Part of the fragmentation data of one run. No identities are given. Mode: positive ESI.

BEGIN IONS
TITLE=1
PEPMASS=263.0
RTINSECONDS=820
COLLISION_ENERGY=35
87.8 3
101.9 4
129.9 15
134.0 5
147.9 14
171.9 4
185.0 2
198.9 8
210.0 3
217.0 66
227.0 19
228.0 27
245.0 100
END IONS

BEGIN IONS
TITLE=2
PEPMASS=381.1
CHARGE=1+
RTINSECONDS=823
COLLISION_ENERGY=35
191.0 5
200.9 75
219.0 100
235.0 16
244.9 3
246.8 3
259.2 4
261.0 6
273.2 2
275.1 3
277.1 3
278.9 2
285.2 3
291.0 4
308.1 26
320.8 22
334.9 2
344.2 5
348.9 8
363.1 28
364.1 9
END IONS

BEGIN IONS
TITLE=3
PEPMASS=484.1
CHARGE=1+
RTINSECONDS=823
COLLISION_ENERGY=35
355.1 100
409.1 4
466.1 3
END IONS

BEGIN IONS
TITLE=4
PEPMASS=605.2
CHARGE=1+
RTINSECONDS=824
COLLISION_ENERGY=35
217.0 4
245.1 3
263.0 100
515.0 3
586.9 5
END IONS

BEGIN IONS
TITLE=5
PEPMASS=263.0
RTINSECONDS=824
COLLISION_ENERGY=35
83.9 2
87.9 4
101.9 4
130.0 15
133.9 4
148.0 14
171.9 4
199.0 6
210.0 4
217.0 70
227.0 18
227.9 28
245.0 100
END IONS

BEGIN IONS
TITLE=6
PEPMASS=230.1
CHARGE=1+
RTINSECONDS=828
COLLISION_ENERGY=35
100.9 50
167.0 8
183.8 2
212.0 100
213.0 3
END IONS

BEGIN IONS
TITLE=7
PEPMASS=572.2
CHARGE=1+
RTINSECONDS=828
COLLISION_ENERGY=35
165.8 2
170.2 9
230.1 100
280.8 7
313.1 6
343.0 6
360.8 2
362.2 50
366.1 21
368.0 11
372.1 7
374.3 12
381.1 5
382.1 22
391.6 11
400.7 14
402.3 13
410.2 9
411.1 5
442.8 10
458.7 10
467.0 71
473.9 40
477.3 13
487.7 13
491.4 12
554.0 55
563.5 12
END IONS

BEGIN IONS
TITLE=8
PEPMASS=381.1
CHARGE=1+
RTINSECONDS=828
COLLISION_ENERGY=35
139.2 2
143.0 2
183.0 2
188.7 7
190.8 7
200.9 75
207.0 8
219.0 100
223.9 2
235.3 7
243.1 5
249.0 3
255.0 4
290.7 4
297.0 2
308.3 12
321.1 5
344.9 5
352.1 3
353.6 5
362.5 5
363.2 52
364.4 2
369.6 8
371.0 8
372.0 21
END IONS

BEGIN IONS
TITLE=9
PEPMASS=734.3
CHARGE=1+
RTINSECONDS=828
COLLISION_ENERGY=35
211.9 13
230.1 100
510.2 5
543.2 3
544.1 7
554.2 4
562.9 3
572.2 4
594.7 2
629.3 4
660.5 3
END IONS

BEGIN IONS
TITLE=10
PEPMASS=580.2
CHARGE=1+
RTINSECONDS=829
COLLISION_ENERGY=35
184.0 3
202.0 5
221.0 7
238.0 100
END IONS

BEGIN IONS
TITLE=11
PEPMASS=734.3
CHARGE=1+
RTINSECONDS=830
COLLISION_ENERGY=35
212.2 6
230.1 100
543.2 5
565.1 3
716.3 4
END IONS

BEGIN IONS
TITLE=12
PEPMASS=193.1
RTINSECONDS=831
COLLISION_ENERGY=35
86.8 3
128.9 13
146.8 100
164.7 7
174.9 9
END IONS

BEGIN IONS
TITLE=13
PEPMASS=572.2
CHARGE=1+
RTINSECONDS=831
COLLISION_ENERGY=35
200.1 9
212.0 10
213.2 9
230.0 36
238.9 10
285.9 7
300.3 11
306.2 7
319.5 21
332.1 5
358.3 56
360.0 9
362.2 19
373.9 10
380.6 12
392.1 7
395.9 10
400.5 12
410.1 37
456.1 6
457.5 8
467.1 31
473.9 33
488.2 7
492.1 10
527.3 10
535.4 10
554.0 100
END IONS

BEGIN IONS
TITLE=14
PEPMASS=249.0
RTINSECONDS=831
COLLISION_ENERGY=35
73.9 4
100.8 4
102.0 10
114.9 5
120.0 29
144.9 2
146.9 7
147.9 4
172.9 11
185.1 4
186.2 2
187.0 2
201.0 2
202.9 8
204.0 3
204.9 3
212.0 4
213.1 4
214.1 3
221.1 3
230.1 25
231.0 100
232.0 14
239.7 8
END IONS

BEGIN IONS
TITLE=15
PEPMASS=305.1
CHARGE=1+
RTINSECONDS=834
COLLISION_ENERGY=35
142.9 100
END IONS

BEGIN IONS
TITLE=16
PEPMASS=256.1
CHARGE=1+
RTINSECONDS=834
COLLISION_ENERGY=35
123.8 100
END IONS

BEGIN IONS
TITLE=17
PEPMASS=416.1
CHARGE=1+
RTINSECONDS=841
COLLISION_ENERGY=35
151.9 4
284.0 100
END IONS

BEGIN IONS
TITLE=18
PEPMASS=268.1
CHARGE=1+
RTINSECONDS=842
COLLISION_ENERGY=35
135.9 100
END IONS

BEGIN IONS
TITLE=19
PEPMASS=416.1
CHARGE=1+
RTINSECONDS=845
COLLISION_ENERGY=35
151.9 4
284.1 100
END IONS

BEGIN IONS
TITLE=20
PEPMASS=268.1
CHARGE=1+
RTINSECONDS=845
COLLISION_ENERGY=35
135.9 100
END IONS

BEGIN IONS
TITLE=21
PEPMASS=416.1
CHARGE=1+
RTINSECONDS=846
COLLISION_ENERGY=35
151.9 4
153.0 2
284.1 50
285.1 100
END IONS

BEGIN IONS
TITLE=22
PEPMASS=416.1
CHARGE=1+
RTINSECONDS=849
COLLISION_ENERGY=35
152.0 4
284.1 100
END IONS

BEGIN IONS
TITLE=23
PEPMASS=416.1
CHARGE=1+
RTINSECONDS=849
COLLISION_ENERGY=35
152.0 3
153.0 2
284.1 60
285.1 100
END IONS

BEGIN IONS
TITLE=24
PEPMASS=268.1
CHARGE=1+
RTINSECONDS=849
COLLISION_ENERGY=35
135.9 100
END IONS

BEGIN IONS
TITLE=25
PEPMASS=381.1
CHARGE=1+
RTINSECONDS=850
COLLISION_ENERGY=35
146.0 3
178.9 4
201.0 65
219.0 100
227.1 5
235.2 4
243.0 7
261.1 12
264.0 3
264.9 4
267.4 3
274.6 5
278.9 2
293.0 3
306.1 3
308.2 22
316.4 3
319.1 6
321.0 16
335.1 9
336.9 3
345.1 12
346.2 3
346.9 3
349.2 8
353.0 3
362.9 53
371.8 8
END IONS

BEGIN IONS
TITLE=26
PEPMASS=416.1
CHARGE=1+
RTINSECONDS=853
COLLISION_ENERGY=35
152.0 4
153.0 3
284.2 72
285.1 100
END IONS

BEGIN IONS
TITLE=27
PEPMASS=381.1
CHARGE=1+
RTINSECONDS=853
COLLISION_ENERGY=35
170.1 2
184.1 4
201.0 100
202.1 4
219.0 91
233.9 2
236.5 2
239.1 2
243.2 10
247.2 3
261.0 6
271.1 3
284.6 5
289.3 4
291.0 3
297.0 8
308.0 17
309.0 4
313.5 4
319.1 9
321.1 5
327.0 3
334.6 10
335.3 3
345.2 5
362.9 56
371.6 4
380.7 3
END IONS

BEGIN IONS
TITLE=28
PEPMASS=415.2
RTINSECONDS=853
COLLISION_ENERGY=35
130.0 4
147.0 12
235.9 3
253.1 100
END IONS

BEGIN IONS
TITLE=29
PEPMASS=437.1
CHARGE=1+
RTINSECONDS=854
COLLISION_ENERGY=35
161.9 6
179.0 25
205.0 3
233.0 10
290.1 3
308.1 100
362.1 4
391.0 3
419.3 4
END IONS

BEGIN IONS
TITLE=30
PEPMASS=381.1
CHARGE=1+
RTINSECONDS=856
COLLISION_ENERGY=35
135.9 3
189.1 4
193.1 3
200.4 8
201.0 67
218.4 5
219.1 100
234.0 3
243.1 13
261.1 10
274.0 2
289.1 3
290.7 9
297.0 4
305.4 3
317.1 4
319.0 4
321.0 12
335.2 6
345.0 9
345.7 3
363.1 56
364.3 8
371.6 10
372.6 2
END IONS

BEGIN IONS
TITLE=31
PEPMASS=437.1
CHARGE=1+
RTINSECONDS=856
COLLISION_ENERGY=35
162.0 7
179.0 26
205.0 3
233.0 11
290.1 3
308.0 100
344.1 2
362.0 4
419.1 4
END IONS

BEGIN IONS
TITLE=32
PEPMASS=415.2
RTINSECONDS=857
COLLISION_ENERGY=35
130.0 5
147.0 6
253.1 100
END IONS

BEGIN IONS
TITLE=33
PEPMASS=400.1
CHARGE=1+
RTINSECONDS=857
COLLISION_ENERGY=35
135.9 100
238.1 4
268.0 73
END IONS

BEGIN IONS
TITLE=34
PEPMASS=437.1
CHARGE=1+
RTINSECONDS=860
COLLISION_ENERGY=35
162.0 7
178.9 27
187.9 3
204.9 3
233.1 11
290.0 3
308.0 100
362.1 4
419.1 3
END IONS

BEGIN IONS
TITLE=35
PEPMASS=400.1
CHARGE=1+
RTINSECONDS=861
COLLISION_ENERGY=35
135.9 100
238.1 4
268.1 69
END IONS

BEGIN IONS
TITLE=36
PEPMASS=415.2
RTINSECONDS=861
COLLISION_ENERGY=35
129.9 6
146.9 6
236.0 2
253.0 100
397.2 3
398.2 4
END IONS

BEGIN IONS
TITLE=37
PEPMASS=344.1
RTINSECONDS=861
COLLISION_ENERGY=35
164.9 2
181.9 19
197.0 2
225.1 4
269.0 40
280.1 2
326.1 100
327.2 2
END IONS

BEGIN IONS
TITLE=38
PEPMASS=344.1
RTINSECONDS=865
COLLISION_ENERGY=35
182.0 12
225.0 4
269.0 40
298.1 3
326.1 100
327.1 3
END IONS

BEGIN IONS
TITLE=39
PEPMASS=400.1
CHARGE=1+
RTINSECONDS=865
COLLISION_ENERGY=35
135.9 100
238.2 3
268.1 75
END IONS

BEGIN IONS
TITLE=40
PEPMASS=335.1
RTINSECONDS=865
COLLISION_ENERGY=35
122.9 56
130.0 7
141.1 8
171.9 8
173.0 32
176.1 8
188.1 8
191.5 8
195.1 32
201.0 32
227.2 20
245.2 9
257.1 10
259.1 8
266.7 12
269.2 9
270.7 21
273.0 14
274.9 15
288.0 8
289.1 67
291.1 9
302.9 20
306.0 13
307.3 12
316.1 50
317.1 100
335.4 8
END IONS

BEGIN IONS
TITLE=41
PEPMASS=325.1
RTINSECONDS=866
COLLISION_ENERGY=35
96.9 3
186.1 2
204.0 3
212.1 4
213.1 2
258.1 2
268.1 100
269.2 25
271.0 2
288.8 8
307.0 4
END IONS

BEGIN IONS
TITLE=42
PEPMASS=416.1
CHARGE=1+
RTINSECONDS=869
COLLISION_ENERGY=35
151.9 4
284.0 100
END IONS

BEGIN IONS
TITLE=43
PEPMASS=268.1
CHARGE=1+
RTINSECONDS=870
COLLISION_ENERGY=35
135.9 100
END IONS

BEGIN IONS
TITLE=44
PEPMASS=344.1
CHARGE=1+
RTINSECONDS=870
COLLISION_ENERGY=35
181.9 6
197.0 2
225.1 3
269.0 42
280.1 3
326.0 100
327.1 3
END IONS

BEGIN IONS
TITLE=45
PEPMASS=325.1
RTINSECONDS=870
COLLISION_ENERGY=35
96.9 3
145.0 2
163.0 3
204.0 3
212.0 4
268.1 100
269.2 23
270.9 3
288.9 11
307.1 4
END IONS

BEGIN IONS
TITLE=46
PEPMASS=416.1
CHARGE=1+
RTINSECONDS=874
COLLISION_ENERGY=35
152.0 3
284.1 100
END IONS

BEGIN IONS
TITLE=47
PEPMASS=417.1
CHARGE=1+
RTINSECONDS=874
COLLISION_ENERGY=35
152.0 4
153.1 2
284.1 58
285.1 100
END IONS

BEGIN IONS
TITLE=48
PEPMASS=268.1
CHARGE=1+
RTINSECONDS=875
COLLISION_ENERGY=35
135.9 100
END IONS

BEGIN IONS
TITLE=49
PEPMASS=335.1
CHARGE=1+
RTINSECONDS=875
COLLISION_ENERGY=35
122.9 50
144.8 7
152.0 8
156.3 7
156.9 8
172.9 95
194.0 13
195.0 33
202.0 10
206.1 7
219.0 7
238.8 7
244.5 17
255.3 10
259.2 8
260.6 17
263.1 8
267.6 25
275.1 20
288.9 87
299.0 22
302.8 14
305.2 16
306.1 8
316.1 27
317.1 100
318.1 26
326.3 8
END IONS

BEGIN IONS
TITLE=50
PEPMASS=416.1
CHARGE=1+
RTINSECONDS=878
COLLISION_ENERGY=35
152.0 4
284.1 100
END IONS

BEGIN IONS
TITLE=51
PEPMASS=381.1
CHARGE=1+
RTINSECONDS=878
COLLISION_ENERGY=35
136.0 3
179.0 2
201.0 47
219.0 62
247.1 4
250.9 3
274.5 2
275.2 3
299.4 3
308.1 2
313.5 4
319.1 14
321.0 2
335.3 14
337.0 22
344.5 3
345.2 5
360.9 3
363.0 100
END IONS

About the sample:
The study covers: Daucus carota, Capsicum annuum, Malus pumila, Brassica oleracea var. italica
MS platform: LTQ-FT (Thermo Fisher Scientific)
Run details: isolate: KDRI2022_SE62_KP014; organism: Cucurbita maxima; tissue: fruit
Study: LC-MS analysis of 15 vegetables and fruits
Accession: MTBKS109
